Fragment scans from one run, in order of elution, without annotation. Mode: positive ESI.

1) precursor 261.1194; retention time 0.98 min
mz = 70.0547 77.0287 81.0246 107.0354 113.0585 123.9888 132.0289 136.0628 137.0649 138.0720 154.0667 155.0668 162.0429 170.9849 188.0856 198.0449 202.0932 204.0108 205.0785 206.1058 221.0964 222.0750 233.1150 234.1164 244.0772
Intensity = 100 6 12 20 2 3 9 83 13 11 10 21 4 4 5 9 4 6 2 7 13 7 10 8 8

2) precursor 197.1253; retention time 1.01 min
mz = 55.0480 57.0081 58.0555 70.0559 71.0569 71.9570 72.0702 73.0742 81.0229 97.0630 98.0492 100.0657 121.0694 124.1033 125.1085 126.0397 131.0413 137.0616 141.1297 142.0724 153.0570 154.0636 155.0686 167.0526 169.1207 172.0221 180.0970 183.0647
Intensity = 4 6 7 100 4 5 43 5 6 6 15 19 4 21 13 5 4 3 14 4 6 27 6 6 33 3 6 3

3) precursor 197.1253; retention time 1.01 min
mz = 53.0274 54.0267 55.0451 58.0172 58.0555 70.0083 70.0558 71.0619 72.0708 78.0228 80.0407 81.0467 82.0388 82.0541 84.0216 97.0288 97.0654 98.0359 98.0494 100.0630 112.0151 124.0978 125.0626 129.0342 130.0653 137.0578 139.0087 140.0412
Intensity = 2 2 17 2 4 1 100 2 35 4 14 1 3 4 1 3 3 6 9 2 1 3 1 3 1 3 4 1

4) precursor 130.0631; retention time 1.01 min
mz = 51.0144 52.0212 56.0397 58.0565 59.0629 66.0244 75.0110 76.0176 77.0294 78.0319 79.0317 79.0444 80.0388 90.0341 102.0342 103.0430 104.0414 115.0274 115.0407 117.0455
Intensity = 49 4 2 17 3 1 4 2 100 5 2 4 2 2 1 6 2 2 2 3

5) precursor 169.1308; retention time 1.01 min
mz = 53.8946 57.0595 68.0041 70.0548 71.0561 72.0714 75.0312 81.0192 83.0487 93.0577 97.0555 110.9276 113.0493 124.1005 125.0470 125.1020 126.0352 126.0740 140.0540 141.0907 141.1293 141.9465 142.0959 142.1279 144.0127 145.0653 151.0869 153.0414
Intensity = 5 6 8 73 6 12 8 6 8 3 11 5 16 100 3 24 5 9 4 3 70 11 1 12 18 5 6 14

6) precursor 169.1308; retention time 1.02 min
mz = 55.0442 58.0563 65.0288 69.0471 70.0558 72.9250 77.0313 81.0218 82.0245 89.0271 91.0436 94.0551 101.0299 111.0888 115.0470 117.0430 119.0624 124.1022 127.0433 128.0461 129.0574 141.0529 142.0512 143.0621 152.0483 153.0564 157.0694 167.0607
Intensity = 22 5 15 9 100 10 8 9 6 28 6 13 10 8 25 9 11 19 24 14 7 15 7 13 5 17 6 8

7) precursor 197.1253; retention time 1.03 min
mz = 70.0604 72.0736 109.0705 124.0650 124.1004 125.0660 139.0252 140.0818 158.0692 161.0722 169.0769 169.1307 172.0656 181.0771 184.0724
Intensity = 100 59 18 59 51 13 12 31 45 8 39 15 47 24 22

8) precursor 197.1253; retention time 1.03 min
mz = 70.0588 71.0624 72.0716 82.0569 83.0425 85.0034 95.0161 98.0518 100.0677 105.0611 119.0664 124.1064 141.1283 142.1372 143.0622 152.0992 153.0007 153.0627 154.0640 155.0647 157.0786 169.1271 170.1263 171.0428 171.0797 181.0676 182.0736 197.1240
Intensity = 100 5 10 9 4 7 4 33 18 6 9 24 31 10 6 4 5 22 9 9 11 7 5 8 8 94 9 43

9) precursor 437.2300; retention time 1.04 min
mz = 118.0784 121.0198 147.0427 219.1064 251.1541 282.9991 291.0155 295.0931 341.1643 367.1500 376.1519 379.1065 392.1151 407.2047 410.1481 412.1821 437.2292
Intensity = 1 3 2 3 1 2 3 3 1 1 3 2 2 1 2 3 100

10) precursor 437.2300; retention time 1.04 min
mz = 73.0202 77.0356 81.0265 120.0560 122.0644 158.0853 198.1077 199.0778 200.0246 203.0627 204.0917 235.0751 258.0432 274.1048 278.1655 286.0984 309.0708 328.1853 349.1696 364.2089 365.0725 391.1501 395.1548 396.1656 408.0642 420.2095 421.1969 437.2266
Intensity = 7 7 12 9 5 12 8 7 7 5 6 9 9 8 6 7 7 11 7 8 8 8 8 5 11 8 12 100

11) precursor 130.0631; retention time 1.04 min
mz = 58.0617 59.0666 61.0796 63.0148 65.0311 66.0376 67.0345 72.0719 73.0206 77.0323 78.0350 79.0354 79.0491 102.0429 103.0475 104.0435 105.0672 106.0546 115.0353 116.0403 117.0530 119.0666 128.0423
Intensity = 17 18 8 9 2 6 16 9 4 100 17 4 7 8 61 58 8 3 6 1 59 5 26

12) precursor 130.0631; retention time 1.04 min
mz = 51.0168 52.0214 54.0273 63.0154 74.0101 75.0162 76.0226 77.0323 77.1023 78.0335 79.0459 89.0312 90.0410 102.0386 103.0471 104.0500 105.0671 115.0502 117.0479 128.0369
Intensity = 52 7 6 1 3 1 4 100 4 7 2 9 7 4 13 3 2 4 10 2

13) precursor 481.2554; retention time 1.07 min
mz = 115.0806 122.0522 128.0459 151.0258 169.9615 172.0479 188.0609 198.0442 212.0903 218.0736 218.1391 228.0336 235.0740 249.1071 254.0674 256.0625 259.0902 262.0886 275.0933 280.1435 298.0936 305.1640 320.1339 324.0748 367.1621 400.1458 466.1634 481.2530
Intensity = 6 3 7 4 4 4 3 7 3 4 6 3 4 5 11 5 4 4 3 4 4 3 5 3 3 3 6 100

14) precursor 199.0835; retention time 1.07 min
mz = 68.0182 81.0261 81.9493 105.0629 106.0603 117.0481 127.0390 133.0501 136.0749 145.0774 147.0116 156.9854 163.0626 172.0647 172.0930 173.0648 174.0443 174.0846 181.0680 182.0733 183.0514 185.0713
Intensity = 17 8 16 16 2 6 12 7 9 6 9 10 28 14 13 7 16 20 100 25 7 9

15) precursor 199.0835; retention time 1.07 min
mz = 69.0643 72.0719 83.0379 91.0457 92.0775 118.0528 119.0381 121.0182 127.0491 128.0500 129.0685 132.0370 133.0830 134.0659 144.0734 146.0344 154.0548 157.0604 167.0758 172.0626 173.0843 173.1073 174.0813 181.0671 182.0690 184.0662 185.0703 199.0870
Intensity = 8 12 10 8 11 13 12 17 9 18 8 8 16 13 11 9 33 11 15 15 19 22 17 100 36 13 10 25

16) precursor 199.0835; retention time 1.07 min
mz = 53.0350 65.0328 77.0322 79.0459 81.0283 85.0323 91.0467 97.0203 104.0426 105.0432 105.0589 115.0475 116.0463 118.0407 119.0721 127.0474 128.0497 129.0640 130.0535 132.0562 154.0549 156.0687 156.0775 167.0512 167.0660 173.0651 179.0488 183.0423
Intensity = 22 25 61 14 31 20 48 15 30 14 25 47 15 17 18 94 16 32 18 18 100 33 20 27 19 22 17 21

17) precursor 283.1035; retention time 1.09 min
mz = 81.0221 83.0335 138.0406 167.0396 195.0325 197.0539 197.1479 202.0521 206.0683 211.0691 215.0742 223.1026 223.9967 225.1388 235.0668 239.0662 239.1041 242.0266 247.0764 255.0925 255.1257 255.9713 265.0789 265.1029 267.0585 267.0991 268.0777 268.0989
Intensity = 12 11 12 8 21 13 8 8 10 14 7 8 6 7 25 19 11 13 16 11 8 8 15 10 5 100 16 20

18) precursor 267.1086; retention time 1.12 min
mz = 53.0328 72.9282 81.0263 82.0284 110.0515 130.0547 134.0876 136.0659 140.0427 141.0586 146.0146 164.0784 167.0199 167.0524 168.0570 169.0671 171.0789 180.0678 182.0737 193.0642 195.0783 196.0968 206.0782 207.0786 210.0755 222.0662 223.0751 239.0679
Intensity = 6 8 14 7 6 6 8 6 36 8 7 7 9 100 33 23 6 6 9 38 16 10 26 15 8 9 44 6

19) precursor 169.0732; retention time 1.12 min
mz = 55.0100 70.0078 72.0748 73.0315 74.0290 83.0449 85.0560 98.0597 112.0659 113.0287 114.0342 115.0333 123.0517 126.0783 126.1203 127.0768 135.0566 140.0568 140.1030 140.9955 141.0612 142.0600 143.0564 144.0340 144.0714 152.0955 153.0819 154.1095
Intensity = 15 11 10 29 9 19 11 5 7 16 39 8 9 8 100 5 7 7 17 6 6 20 6 8 10 9 21 6

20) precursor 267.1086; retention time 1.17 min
mz = 57.0251 79.0422 80.0413 91.0428 95.0743 109.0650 115.0420 121.9681 122.0473 132.0549 133.9805 140.0425 151.0372 154.0589 158.0477 167.0504 168.0560 169.0634 170.0668 181.0641 182.0716 193.0627 205.0636 206.0711 207.0754 222.0624 223.0767 224.0760
Intensity = 19 5 7 11 6 6 7 5 6 4 6 27 4 4 4 100 33 39 6 4 15 32 6 21 8 4 15 5

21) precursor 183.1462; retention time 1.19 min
mz = 55.0464 70.0581 71.0648 71.0786 72.0758 86.0947 110.0855 115.0883 117.0627 125.9498 126.1167 127.0777 127.0893 128.0789 138.1215 139.1245 144.0705 155.1481 156.1493 158.0716 159.0883 166.1141
Intensity = 8 49 23 21 6 7 7 3 6 3 4 4 4 12 100 25 7 60 19 6 6 7

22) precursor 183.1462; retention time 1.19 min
mz = 53.0313 69.0490 70.0596 71.0620 71.0791 72.0724 75.0102 82.0598 86.0898 91.0475 97.0575 103.0431 109.0800 113.0623 116.0405 128.0736 129.0642 130.0536 138.1217 139.0804 139.1237 144.0674 155.0770 156.0681 158.0803 167.0658 168.0557 168.1256
Intensity = 11 3 100 2 12 4 5 3 11 3 8 4 9 6 6 2 3 7 36 4 6 1 4 2 1 4 5 2

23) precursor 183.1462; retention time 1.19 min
mz = 55.0507 68.0423 69.0630 70.0582 71.0616 79.0368 82.0568 89.0313 91.0479 94.0205 95.0543 103.0436 108.0756 110.0773 114.0396 115.0479 116.0403 123.0561 128.0545 138.1200 140.0436 141.0496 143.0584 146.0683 157.0649 167.0568 168.0587 168.0723
Intensity = 7 19 14 100 9 6 6 8 5 19 11 11 10 10 11 26 5 12 13 5 10 8 8 5 6 9 11 6

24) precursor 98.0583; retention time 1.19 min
mz = 55.0464 56.0296 56.0427 68.9763 69.0264 70.0596 71.0289 79.0217 80.0441 80.9657 81.0293 81.0694 82.0583
Intensity = 2 13 15 5 3 100 5 5 1 4 1 2 4

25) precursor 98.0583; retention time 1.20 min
mz = 53.0311 55.0133 55.0467 56.0514 58.0566 68.0444 69.0395 70.0587 73.0791 80.0423 82.0565
Intensity = 17 4 6 8 6 4 2 100 2 14 5

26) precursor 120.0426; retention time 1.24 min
mz = 65.0405 92.0527 93.0546
Intensity = 23 100 11

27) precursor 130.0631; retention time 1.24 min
mz = 55.9822 58.0675 59.0736 60.0842 65.0420 73.0315 74.0603 75.0239 77.0401 78.0456 79.0547 91.0602 101.0365 102.0471 103.0568 104.0566 105.0564 106.0252 106.0638 117.0610 128.0523
Intensity = 6 12 9 4 6 17 6 4 100 12 5 4 7 5 78 12 14 4 3 17 20

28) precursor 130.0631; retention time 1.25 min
mz = 51.0245 55.0438 56.0503 58.0683 62.0160 65.0403 75.0223 77.0404 78.0433 89.0424 90.0491 101.0382 102.0347 102.0490 103.0556 117.0589 128.0469 130.0642
Intensity = 38 1 3 5 1 2 3 100 15 1 2 3 2 1 7 4 3 5

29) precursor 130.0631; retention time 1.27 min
mz = 51.0249 52.0293 53.0378 58.0665 63.0239 64.0335 75.0242 77.0403 78.0216 78.0436 79.0422 91.0575 94.0280 100.0236 101.0395 102.0465 103.0515 104.0552 106.0684 115.0560
Intensity = 57 7 1 5 5 3 8 100 1 11 2 2 2 1 2 1 5 4 1 3

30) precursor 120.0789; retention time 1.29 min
mz = 50.9965 52.0001 62.9959 65.0103 67.0267 68.0272 77.0095 78.0175 89.9933 91.0238 92.0196 93.0198 93.0410 94.0133 94.0321 102.0124 102.9165 103.0231 104.0250 105.0256 107.0428 108.0463 118.0295
Intensity = 2 3 4 32 2 5 63 7 1 31 27 4 9 1 7 3 2 100 10 1 2 1 4

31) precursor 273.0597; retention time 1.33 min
mz = 81.0318 109.0639 134.0953 136.0712 147.0448 159.0552 160.0762 172.0577 185.0988 191.1151 199.1230 205.0618 209.1236 245.1653 246.1055 258.1262
Intensity = 34 41 100 27 59 37 28 14 26 63 79 83 24 51 45 20

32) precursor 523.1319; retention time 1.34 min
mz = 81.0291 197.1528 217.0969 218.1071 224.0671 227.0514 233.0405 234.1108 272.7607 273.0643 274.0708 280.1483 294.1036 332.1443 345.1454 381.1835 413.1027 414.1979 446.1201
Intensity = 18 7 6 10 10 2 4 12 2 100 26 5 3 8 5 6 2 4 2

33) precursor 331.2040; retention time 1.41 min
mz = 81.0330 99.8628 165.1055 175.1187 179.1096 216.0571 235.0590 235.1760 243.0527 265.1148 292.0829 292.2080 313.0649 313.1435 314.0700 314.1610 316.1129 317.1284 329.3747 331.2065
Intensity = 2 1 5 3 2 4 5 3 3 1 3 2 2 1 3 1 2 3 1 100

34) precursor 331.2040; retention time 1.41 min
mz = 73.0507 81.0306 84.0773 91.0493 97.0746 98.0920 110.0553 112.0717 121.0700 126.0877 132.0741 135.9759 136.0728 169.0706 183.0804 188.1025 191.0766 192.1019 197.1063 202.1191 204.1061 209.0650 209.1240 234.0966 269.0938 274.1206 288.1017 289.0134
Intensity = 68 73 70 52 54 41 43 43 65 69 80 50 93 52 71 95 47 42 49 49 41 41 100 49 64 65 43 43

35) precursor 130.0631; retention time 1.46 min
mz = 51.0201 52.0219 58.0613 59.0680 65.0370 74.0102 75.0181 77.0359 78.0358 91.0485 103.0515 104.0454 105.0572 106.0618 130.0611
Intensity = 100 8 46 22 5 9 6 90 12 15 8 8 8 5 9

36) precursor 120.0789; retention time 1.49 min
mz = 49.9884 50.9974 52.0021 52.9776 53.0116 57.9073 62.9956 65.0104 66.0134 66.9986 76.0016 77.0097 78.0154 80.0172 81.0154 81.9295 91.0255 92.0229 93.0306 102.0147 103.0221 104.0165 117.0231 118.0309
Intensity = 1 75 8 1 4 1 8 34 4 3 2 100 7 2 1 1 10 3 2 10 5 3 3 4

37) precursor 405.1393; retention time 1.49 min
mz = 134.0195 153.0677 157.0348 167.0454 177.0662 178.0338 204.0826 229.0586 246.0731 280.1251 289.9981 298.1631 307.0666 316.9853 317.1762 325.0653 342.1032 359.1003 360.1016 360.1233 362.1068 388.0061 388.0861 388.1190 390.1205 403.4487
Intensity = 35 10 19 28 39 8 40 19 26 20 22 31 100 19 14 63 11 56 18 23 18 17 5 18 18 18

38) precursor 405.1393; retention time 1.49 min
mz = 81.0042 105.0394 111.0077 122.0291 148.0388 152.0726 177.0191 200.0708 244.0549 256.0938 262.0620 269.0891 277.1121 280.1246 291.1091 295.0731 307.0694 308.0741 323.0663 325.0843 326.0877 360.1244 362.0141 369.0828 376.0959 387.0990 388.1016 388.2004
Intensity = 33 17 16 26 23 23 16 20 21 16 18 19 16 27 16 17 100 28 30 18 22 28 25 20 25 17 30 18

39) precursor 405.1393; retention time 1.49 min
mz = 71.0244 81.0038 82.0352 94.0329 96.9950 98.0661 129.0335 170.0232 170.0622 175.0434 177.0171 186.0537 200.0666 202.0833 225.0980 247.0526 248.0467 257.0517 261.0632 265.0619 281.0753 289.1504 293.0603 293.0867 295.0848 308.0788 323.0813 333.0771
Intensity = 36 100 13 19 16 13 15 25 13 17 14 14 14 19 18 20 17 14 51 13 19 17 44 16 28 14 41 19

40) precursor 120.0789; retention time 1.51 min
mz = 53.0129 65.0106 66.0119 66.9990 67.0269 77.0094 78.0090 78.9988 79.0240 80.0208 81.0245 81.0370 91.0225 92.0216 93.0360 94.0104 94.0349 95.0555 96.0576 102.0128 103.0226 104.0227 105.0381 106.0364 107.0442
Intensity = 9 61 6 18 4 76 5 4 26 100 2 2 22 32 5 16 15 6 10 5 83 15 4 6 9

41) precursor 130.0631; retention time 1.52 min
mz = 72.0541 73.0005 75.9899 77.0076 78.0039 91.0263 101.9978 103.0206 103.1160 104.0148 104.0375 104.9975 105.0209 115.0220 117.0223 118.0309 128.0178
Intensity = 59 47 62 43 47 22 100 83 9 73 29 50 16 28 25 37 25

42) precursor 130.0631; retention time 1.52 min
mz = 50.9959 57.0435 58.0387 59.0445 60.0539 61.9037 64.9423 65.0089 73.0001 75.9877 77.0095 78.9554 79.0291 81.0866 90.0122 91.0237 92.0190 101.0124 102.0003 103.0224 104.0190 105.0017 105.0422 106.0055 106.0333 114.9719 117.0279 118.0216
Intensity = 12 4 18 11 12 3 4 6 24 7 72 4 3 8 2 9 2 13 14 100 23 6 1 12 9 22 15 3

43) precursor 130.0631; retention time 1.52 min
mz = 50.9976 52.0034 52.0822 52.9754 58.0393 61.9025 62.9965 64.0072 65.0117 66.0171 74.9932 77.0086 78.0137 79.0138 79.0270 90.0175 91.0147 91.0358 102.0133 103.0178 104.0196 115.0207 117.0307
Intensity = 36 9 1 3 14 3 8 3 4 5 9 100 6 1 6 5 3 2 1 2 1 7 5

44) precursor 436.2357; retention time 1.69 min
mz = 81.0322 124.0740 190.0474 205.0859 207.1055 209.1229 217.1127 235.0874 235.1010 236.0922 240.1161 259.1861 266.1147 282.0712 307.1246 308.2006 323.0976 327.1592 356.1500 362.1394 362.1704 377.1365 380.1839 388.2154 405.1281 406.2339 418.2369 436.2410
Intensity = 4 2 10 2 6 3 4 6 11 4 5 4 5 7 4 3 3 3 4 7 4 5 7 3 3 4 8 100

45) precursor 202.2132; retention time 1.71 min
mz = 57.0705 107.0828 116.0729 121.0651 144.0830 146.0835 148.0825 177.0881 184.0755 186.0594 202.2163
Intensity = 4 3 4 5 1 2 2 4 4 2 100

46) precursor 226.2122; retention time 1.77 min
mz = 57.0707 65.0339 71.0825 84.0455 86.0570 86.0941 95.0887 105.0671 108.9938 109.0983 121.0186 129.0709 144.0784 167.0761 174.0881 182.0576 185.0793 185.1079 186.0850 187.0893 187.1029 188.0972 196.0745 198.0940 200.0765 210.0883 210.1319 212.1063
Intensity = 43 39 43 44 69 47 39 43 42 37 39 57 96 57 35 83 46 37 46 50 53 35 40 39 54 100 63 41

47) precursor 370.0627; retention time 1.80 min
mz = 134.0610 147.0362 162.0527 173.0659 174.8981 189.1167 229.1309 238.2652 244.9595 257.1209 258.0903 262.1218 273.1531 275.0724 298.1157 319.1342 323.2182 326.1971 328.1106 338.1214 340.1629 344.1285 352.1921 353.0126 354.1784 355.1453 356.9926 370.0664
Intensity = 6 9 15 8 10 5 14 6 6 13 5 6 12 7 10 8 11 6 9 6 5 10 6 12 19 5 5 100

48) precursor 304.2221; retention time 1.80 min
mz = 57.0632 81.0303 89.0577 115.0548 131.0714 166.0422 181.0728 210.0779 219.1061 227.0574 232.0958 245.1393 263.0992 273.0751 278.1167 288.0629 289.2608 304.2267
Intensity = 4 4 5 7 3 3 7 5 3 3 8 5 3 10 5 6 4 100

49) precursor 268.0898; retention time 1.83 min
mz = 123.0781 156.1039 160.0341 163.9746 165.9739 181.0742 183.0654 183.1132 201.0847 210.0876 224.0824 224.1480 229.0422 240.0369 250.1344 250.1553 251.0910 254.0809 268.0900
Intensity = 7 5 3 3 3 3 5 4 4 1 10 4 6 1 7 2 4 3 100

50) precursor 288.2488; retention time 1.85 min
mz = 82.0087 87.0423 105.0671 146.0569 174.0500 199.1622 202.2118 206.0531 228.2372 232.1177 245.1716 246.1413 288.2528
Intensity = 4 20 8 4 5 3 9 6 6 6 6 3 100

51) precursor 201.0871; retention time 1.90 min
mz = 62.0575 67.0535 69.0679 81.0312 91.0543 92.0555 94.0625 105.0710 107.0859 124.0350 131.0841 135.0767 141.0658 142.0704 148.0738 155.0847 156.0465 156.0815 158.0780 158.0951 162.0966 162.1256 173.0781 174.0979 175.0814 185.0648 186.2069 188.0770
Intensity = 45 39 77 60 88 59 69 66 57 39 100 59 66 55 91 47 39 88 55 39 45 49 47 56 41 56 48 62

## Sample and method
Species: Antarctic bacteria
Mass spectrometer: Agilent QTOF
Data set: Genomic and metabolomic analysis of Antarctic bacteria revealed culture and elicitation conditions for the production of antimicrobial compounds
